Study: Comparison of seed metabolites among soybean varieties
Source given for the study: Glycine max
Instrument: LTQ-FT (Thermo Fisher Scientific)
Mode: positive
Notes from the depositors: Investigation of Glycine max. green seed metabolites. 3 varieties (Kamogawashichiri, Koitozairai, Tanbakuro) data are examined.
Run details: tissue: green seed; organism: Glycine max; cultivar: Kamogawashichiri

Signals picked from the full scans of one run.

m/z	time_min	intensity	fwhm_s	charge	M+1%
773.349	35.23	2.1e4	41	-	-
772.947	35.23	1.0e4	34	-	-
235.180	35.27	1.4e4	16	1	12
380.032	35.39	9.6e3	60	-	-
894.021	35.39	7.3e3	16	-	-
893.490	35.42	3.0e5	16	1	51
893.992	35.42	7.6e4	16	1	25
446.739	35.42	1.4e4	16	2	39
910.518	35.42	1.1e4	18	1	39
446.733	35.42	1.0e4	16	2	48
893.969	35.42	9.7e3	14	-	-
446.747	35.42	8.5e3	11	2	41
1339.732	35.42	7.1e3	11	2	177
893.470	35.46	3.3e4	16	1	56
893.381	35.46	1.2e4	16	1	54
967.185	35.66	7.0e3	81	-	-
1009.502	35.70	1.1e4	15	1	58
476.278	35.70	9.4e3	15	-	-
235.180	35.74	1.6e4	103	-	-
773.749	35.78	1.2e4	117	-	-
696.417	35.86	7.3e3	12	-	-
715.556	35.90	1.6e4	153	-	-
235.181	36.19	1.4e4	10	-	-
235.181	36.49	1.4e4	10	-	-
235.180	37.21	1.6e4	34	-	-
518.324	37.25	6.2e4	14	1	25
478.293	37.56	4.9e4	15	1	34
478.277	37.56	8.2e3	15	1	22
376.306	37.60	1.0e4	18	1	24
610.284	37.63	8.1e3	672	-	-
810.415	37.83	1.6e4	515	2	80
714.507	37.95	8.3e3	289	-	-
235.181	38.03	1.4e4	9	-	-
518.324	38.07	3.9e4	16	1	26
1118.723	38.11	2.3e4	672	-	-
376.038	38.11	1.7e4	217	-	-
497.311	38.14	1.0e5	15	1	15
532.348	38.14	4.1e4	15	1	36
1029.637	38.14	1.8e4	11	1	64
353.268	38.14	9.9e3	15	1	22
